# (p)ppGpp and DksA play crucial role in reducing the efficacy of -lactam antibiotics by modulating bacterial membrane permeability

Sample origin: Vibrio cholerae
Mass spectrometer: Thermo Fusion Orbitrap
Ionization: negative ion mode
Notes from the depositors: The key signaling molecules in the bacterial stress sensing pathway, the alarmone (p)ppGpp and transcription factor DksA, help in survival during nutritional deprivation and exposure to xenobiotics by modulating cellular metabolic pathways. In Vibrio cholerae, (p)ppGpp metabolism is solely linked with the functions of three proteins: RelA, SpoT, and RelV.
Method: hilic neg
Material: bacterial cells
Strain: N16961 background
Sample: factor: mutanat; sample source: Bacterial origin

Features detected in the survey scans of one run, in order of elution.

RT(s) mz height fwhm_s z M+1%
179 362.8254 1.1e4 9 - -
179 243.0276 1.0e4 16 - -
179 158.9117 1.0e4 30 - -
179 167.0019 9.8e3 7 - -
179 364.8227 9.6e3 7 - -
179 169.8772 7.7e3 46 - -
179 72.0089 7.6e3 129 - -
179 293.0032 6.8e3 21 - -
179 435.1522 5.7e3 16 - -
180 256.7672 5.0e4 11 - -
180 247.1705 4.1e4 193 1 24
180 311.0243 2.8e4 11 - -
180 411.1080 2.8e4 14 - -
180 191.1077 2.4e4 48 - -
180 216.0990 2.1e4 9 - -
180 410.6241 1.9e4 9 - -
180 172.0614 1.6e4 18 - -
180 223.0824 1.6e4 23 - -
180 329.1527 1.4e4 11 - -
180 359.7161 1.4e4 11 - -
180 121.9439 1.3e4 9 - -
180 464.5880 1.2e4 7 - -
180 413.1050 9.7e3 11 - -
180 285.7834 9.7e3 7 - -
180 160.9113 9.5e3 30 - -
180 267.1464 9.3e3 12 - -
180 212.0752 9.1e3 37 - -
180 320.7174 8.6e3 9 - -
180 314.7310 8.3e3 7 - -
180 227.0329 8.0e3 23 - -
180 283.7862 7.4e3 14 - -
180 357.7188 7.4e3 9 - -
180 96.9220 7.2e3 7 - -
180 198.9860 6.3e3 9 - -
180 293.8781 5.0e3 7 - -
182 119.9468 3.8e4 9 - -
182 205.1598 2.8e4 78 - -
182 297.1532 2.4e4 172 - -
182 98.9667 2.4e4 18 - -
182 480.5622 2.2e4 9 - -
182 556.4921 2.2e4 9 - -
182 146.9658 2.1e4 11 - -
182 187.0611 2.1e4 9 - -
182 137.9177 2.0e4 11 - -
182 344.1829 2.0e4 11 - -
182 484.5568 1.9e4 9 - -
182 240.7933 1.9e4 9 - -
182 162.9398 1.9e4 9 - -
182 558.4893 1.8e4 7 - -
182 135.9708 1.8e4 67 - -
182 540.5177 1.7e4 7 - -
182 390.2945 1.7e4 202 - -
182 466.5851 1.6e4 7 - -
182 378.1673 1.4e4 14 - -
182 331.1626 1.2e4 11 - -
182 313.0214 1.2e4 7 - -
182 126.0171 1.1e4 46 - -
182 554.4948 1.1e4 9 - -
182 538.5205 9.6e3 7 - -
182 632.4219 9.2e3 7 - -
182 209.8536 8.7e3 9 - -
182 255.0889 8.2e3 18 - -
182 312.7338 7.9e3 7 - -
182 244.9824 7.7e3 48 - -
182 207.1391 7.6e3 16 - -
182 238.8011 6.5e3 9 - -
182 244.0594 6.4e3 16 - -
182 114.9801 6.1e3 14 - -
182 386.9540 5.9e3 7 - -
182 243.0063 5.8e3 11 - -
182 154.0369 5.5e3 12 - -
182 285.2710 4.7e3 11 - -
184 293.1760 5.0e4 195 1 25
184 304.0343 4.1e4 9 - -
184 141.9236 3.5e4 115 - -
184 211.0014 2.3e4 7 - -
184 181.0506 1.7e4 11 - -
184 91.0551 1.5e4 9 - -
184 279.2332 1.4e4 48 - -
184 111.0328 1.2e4 18 - -
184 435.2697 6.9e3 43 - -
184 415.2201 6.5e3 18 - -
184 114.9339 6.1e3 20 - -
184 208.0130 5.9e3 9 - -
186 450.9155 4.3e4 37 - -
186 167.0210 3.0e4 7 - -
186 242.9855 2.3e4 25 - -
186 454.9100 2.1e4 34 - -
186 672.3577 1.8e4 12 - -
186 526.8455 1.6e4 7 - -
186 674.7105 1.1e4 23 - -
186 219.0987 1.1e4 9 - -
186 676.7078 9.7e3 30 - -
186 602.7753 9.3e3 27 - -
186 348.9978 9.2e3 37 - -
186 434.9416 9.0e3 43 - -
186 622.7599 7.4e3 41 - -
186 515.8905 6.1e3 27 - -
186 491.8721 6.0e3 35 - -
186 300.0856 5.4e3 11 - -
186 375.2485 5.3e3 41 - -
187 452.9127 4.5e4 37 - -
187 173.0567 4.0e4 12 - -
187 220.0828 2.5e4 11 - -
187 472.8975 1.2e4 43 - -
187 155.0461 1.2e4 7 - -
187 346.9999 9.3e3 37 - -
187 477.9344 7.8e3 41 - -
187 372.9884 7.6e3 96 - -
187 113.0606 7.0e3 117 - -
187 127.0512 5.3e3 9 - -
187 267.2331 5.0e3 39 - -
189 645.0639 4.8e4 41 1 26
189 720.9938 2.3e4 39 1 26
189 524.8482 9.1e3 43 - -
189 710.0389 7.5e3 32 - -
189 112.9991 5.2e3 11 - -
191 463.0279 1.6e4 39 - -
191 687.0141 9.9e3 37 - -
191 546.8300 6.0e3 41 - -
191 705.0192 5.8e3 35 - -
193 99.0086 4.2e4 18 - -
193 423.0562 2.1e4 16 - -
193 304.0476 1.8e4 41 - -
193 400.9620 1.6e4 43 - -
193 794.9266 1.1e4 30 - -
193 436.9387 8.8e3 41 - -
193 174.9779 8.6e3 12 - -
193 116.0796 7.1e3 192 - -
193 342.0033 6.1e3 41 - -
193 461.0123 5.8e3 11 - -
193 429.0901 5.8e3 35 - -
193 379.9834 5.7e3 37 - -
193 906.8155 5.0e3 11 - -
195 385.1003 3.9e4 19 1 15
195 398.9649 2.3e4 43 - -
195 190.9519 2.1e4 14 - -
195 868.8595 1.1e4 30 - -
195 277.8610 1.0e4 12 - -
195 496.9889 1.0e4 16 - -
195 267.0323 8.6e3 19 - -
195 279.8580 7.9e3 12 - -
195 377.9864 7.7e3 41 - -
195 382.8864 7.0e3 197 - -
195 686.0200 7.0e3 35 - -
195 385.0093 6.5e3 37 - -
195 108.0210 6.4e3 48 - -
195 238.9367 5.7e3 11 - -
195 451.9189 5.2e3 28 - -
195 363.0060 4.9e3 25 - -
196 758.9496 1.8e4 37 - -
196 415.9423 1.1e4 44 - -
196 870.8576 1.0e4 27 - -
196 265.9157 8.4e3 39 - -
196 268.2390 8.0e3 39 - -
196 570.9216 7.2e3 9 - -
196 453.9161 6.3e3 23 - -
196 302.8405 5.5e3 11 - -
196 572.9185 5.5e3 9 - -
198 254.0801 1.5e4 7 - -
198 562.8040 1.5e4 28 - -
198 441.9579 9.0e3 41 - -
198 139.9754 9.0e3 92 - -
198 228.9079 8.5e3 16 - -
198 192.9490 7.4e3 16 - -
198 866.8617 6.9e3 35 - -
198 798.9028 5.9e3 27 - -
198 459.0330 5.7e3 19 - -
198 399.0772 5.3e3 39 - -
198 852.8852 5.3e3 23 - -
200 718.9965 1.9e4 39 - -
200 498.9003 1.1e4 35 - -
200 740.9784 8.2e3 35 - -
200 450.0156 5.7e3 21 - -
200 136.0403 4.8e3 23 - -
202 349.0767 3.4e4 39 - -
202 564.8012 2.3e4 35 - -
202 492.8659 1.7e4 44 - -
202 417.9396 7.1e3 39 - -
202 550.8247 5.7e3 28 - -
202 192.0513 5.0e3 14 - -
202 243.0064 4.8e3 16 - -
202 568.7957 4.8e3 21 - -
203 490.8687 4.3e4 44 - -
203 434.9964 1.7e4 39 - -
203 756.9521 1.7e4 39 1 34
203 440.9806 1.3e4 43 - -
203 361.1731 9.8e3 34 - -
203 640.7310 8.2e3 32 - -
203 345.0014 8.0e3 37 - -
203 742.9756 7.4e3 35 - -
203 326.0357 6.9e3 37 - -
203 712.6664 6.8e3 25 - -
203 261.8928 6.6e3 18 - -
203 506.9705 6.2e3 34 - -
203 476.8919 5.6e3 37 - -
203 221.0668 5.0e3 34 - -
203 510.9264 4.9e3 12 - -
203 494.8635 4.9e3 21 - -
205 424.9677 3.3e4 39 - -
205 418.9335 1.7e4 43 - -
205 474.8946 1.4e4 43 - -
205 522.9447 1.4e4 37 - -
205 566.7985 1.3e4 35 - -
205 796.9052 1.2e4 34 - -
205 705.0015 1.2e4 37 - -
205 222.0634 7.8e3 28 - -
205 780.9317 6.7e3 35 - -
205 194.0823 5.5e3 21 - -
205 373.1004 5.4e3 23 - -
205 596.8775 5.2e3 11 - -
205 796.9241 5.1e3 12 - -
205 156.0665 4.8e3 16 - -
207 683.0198 4.6e4 39 - -
207 488.8715 3.8e4 44 - -
207 152.9862 1.9e4 19 - -
207 267.1274 1.8e4 37 - -
207 152.9957 1.3e4 9 - -
207 380.9773 1.2e4 43 - -
207 500.8975 1.1e4 37 - -
207 548.8272 1.0e4 32 - -
207 794.9080 8.7e3 35 - -
207 514.9131 6.9e3 39 - -
207 714.6636 6.6e3 30 - -
207 361.0090 6.2e3 41 - -
207 745.0198 5.9e3 19 - -
207 451.0101 5.4e3 34 - -
207 419.0225 5.0e3 23 - -
209 335.0611 3.0e4 37 - -
209 438.9832 2.5e4 41 - -
209 426.9650 1.4e4 41 - -
209 408.9936 9.2e3 37 - -
209 512.9158 8.9e3 39 - -
209 196.0727 6.2e3 25 - -
209 276.8248 5.0e3 16 - -
210 685.0168 4.0e4 37 - -
210 449.0121 3.1e4 37 - -
210 720.9754 2.8e4 37 - -
210 722.9730 2.4e4 37 1 29
210 358.1986 1.8e4 34 - -
210 671.0875 1.1e4 35 - -
210 731.0045 9.7e3 28 - -
210 423.0093 8.9e3 41 - -
210 267.0271 7.6e3 25 - -
210 650.0436 6.3e3 30 - -
210 703.0225 6.3e3 32 - -
210 917.1212 5.3e3 16 - -
212 378.9801 4.2e4 46 - -
212 706.9990 9.7e3 34 - -
212 951.1008 9.3e3 25 - -
212 915.1235 9.0e3 32 - -
212 306.0446 7.1e3 39 - -
214 877.1683 2.5e4 23 1 38
214 611.0839 2.3e4 37 1 29
214 631.0692 1.9e4 37 - -
214 188.0928 1.6e4 7 - -
214 267.0223 1.3e4 20 - -
214 524.9421 8.3e3 32 - -
214 508.9290 7.0e3 35 - -
214 649.0584 6.9e3 37 - -
216 647.0430 4.8e4 39 1 25
216 557.1364 1.5e4 27 - -
216 593.1132 1.4e4 37 - -
216 268.2359 1.3e4 14 - -
216 803.2354 1.3e4 16 1 40
216 684.0233 1.2e4 37 - -
216 265.9194 1.1e4 11 - -
216 832.8826 1.1e4 32 - -
216 667.0459 1.0e4 37 - -
216 532.9736 8.5e3 34 - -
216 397.0801 8.3e3 44 - -
216 287.1251 7.8e3 27 - -
216 92.0252 6.6e3 179 - -
216 350.0801 5.9e3 35 - -
216 879.1465 5.7e3 21 - -
216 755.0488 5.1e3 18 - -
216 759.9520 4.9e3 9 - -
218 456.0790 2.3e4 16 - -
218 267.0191 1.7e4 7 - -
218 327.0293 1.7e4 43 - -
218 657.0721 1.5e4 35 - -
218 418.1232 1.5e4 14 - -
218 610.0910 1.4e4 37 - -
218 530.0117 1.4e4 14 1 38
218 841.1910 1.1e4 21 - -
218 267.1234 1.1e4 12 - -
218 447.1371 9.8e3 27 - -
218 433.0382 9.2e3 35 - -
218 721.9782 8.1e3 23 - -
218 633.0664 7.6e3 34 - -
218 669.0429 7.2e3 35 - -
218 546.9890 6.2e3 30 - -
218 489.8748 5.0e3 34 - -
219 187.0975 2.6e4 12 - -
219 368.0252 2.2e4 43 - -
219 567.9855 1.6e4 16 - -
219 540.0406 7.2e3 12 - -
219 117.0555 6.9e3 21 - -
219 836.0668 6.6e3 11 - -
219 254.9682 4.8e3 14 - -
221 231.1351 2.7e4 12 - -
221 164.0715 2.7e4 7 - -
221 565.9883 2.3e4 18 - -
221 528.0323 1.5e4 16 - -
221 492.0556 1.3e4 14 - -
221 834.0699 7.3e3 12 - -
221 494.0529 6.1e3 12 - -
221 232.0453 6.0e3 21 - -
223 296.1002 2.5e4 35 - -
223 603.9621 1.4e4 18 - -
223 601.9652 1.3e4 16 - -
223 641.9182 9.9e3 11 - -
223 530.0293 8.8e3 14 - -
223 753.8068 6.6e3 7 - -
223 638.7337 6.0e3 7 - -
223 677.8949 5.3e3 9 - -
225 715.8509 9.6e3 9 - -
225 639.9210 7.9e3 18 - -
225 713.8534 6.8e3 16 - -
226 118.0409 6.3e3 32 - -
226 414.8504 5.1e3 16 - -
228 151.0389 2.1e4 28 - -
228 248.0192 1.9e4 25 - -
228 309.9337 8.0e3 18 - -
228 208.9346 5.6e3 21 - -
228 102.0640 5.2e3 39 - -
230 333.8841 4.8e4 20 - -
230 234.0036 3.1e4 25 - -
230 259.9516 2.4e4 18 - -
230 317.9102 2.3e4 18 - -
230 337.8786 2.0e4 20 - -
230 373.8372 1.0e4 14 - -
230 371.8400 9.2e3 18 - -
230 203.1037 9.2e3 59 - -
230 120.9287 6.2e3 43 - -
230 633.6090 6.0e3 12 - -
230 409.8141 5.6e3 11 - -
230 691.5671 5.3e3 11 - -
230 445.7727 5.3e3 14 - -
230 301.0917 5.2e3 12 - -
230 615.6378 4.9e3 11 - -
232 223.9748 5.1e4 20 1 11
232 335.8813 4.8e4 18 - -
232 180.0594 2.7e4 57 1 21
232 281.9335 1.4e4 16 - -
232 283.9306 1.1e4 16 - -
232 317.9650 9.9e3 21 - -
232 560.8633 9.7e3 16 - -
232 336.1586 8.1e3 9 - -
232 558.8662 8.1e3 9 - -
232 208.0476 8.0e3 27 - -
232 301.9021 7.9e3 18 - -
232 218.0296 7.9e3 25 - -
232 707.5416 7.6e3 14 - -
232 145.9496 6.9e3 34 - -
232 360.9031 5.9e3 18 - -
232 209.9979 5.8e3 16 - -
232 362.9004 5.8e3 16 - -
232 237.0149 5.6e3 37 - -
234 297.9074 4.8e4 18 1 10
234 307.9362 2.0e4 20 1 20
234 261.9486 1.8e4 18 - -
234 208.0008 1.5e4 20 - -
234 186.8285 1.2e4 48 - -
234 321.9044 9.5e3 18 - -
234 182.0319 8.4e3 25 - -
234 168.8575 7.4e3 46 - -
234 380.8894 7.2e3 137 - -
234 291.9624 6.8e3 14 - -
234 710.7258 6.7e3 11 - -
234 211.0013 6.6e3 7 - -
234 136.0402 5.5e3 28 - -
234 155.0713 5.3e3 11 - -
234 185.0819 5.2e3 71 - -
234 557.6792 5.2e3 12 - -
234 226.9367 5.0e3 34 - -
235 319.9073 2.4e4 20 - -
235 243.9775 1.7e4 16 - -
235 180.0162 1.1e4 27 - -
235 245.9746 1.1e4 18 - -
235 256.9029 9.6e3 34 - -
235 478.1763 9.6e3 25 - -
235 252.9889 9.3e3 32 - -
235 154.0369 8.5e3 53 - -
235 447.7698 7.6e3 14 - -
235 108.0215 7.5e3 59 - -
235 433.6487 7.3e3 35 - -
235 280.0079 7.1e3 14 - -
235 521.7023 7.1e3 12 - -
235 310.8982 6.9e3 60 - -
235 709.5388 5.8e3 12 - -
235 559.6764 5.4e3 12 - -
237 260.7615 4.0e4 48 - -
237 181.0479 2.2e4 23 - -
237 285.7834 9.9e3 35 - -
237 304.0634 8.6e3 23 - -
237 303.9333 7.6e3 12 - -
237 293.0032 7.6e3 90 - -
237 213.0378 6.8e3 12 - -
237 350.0510 6.3e3 27 - -
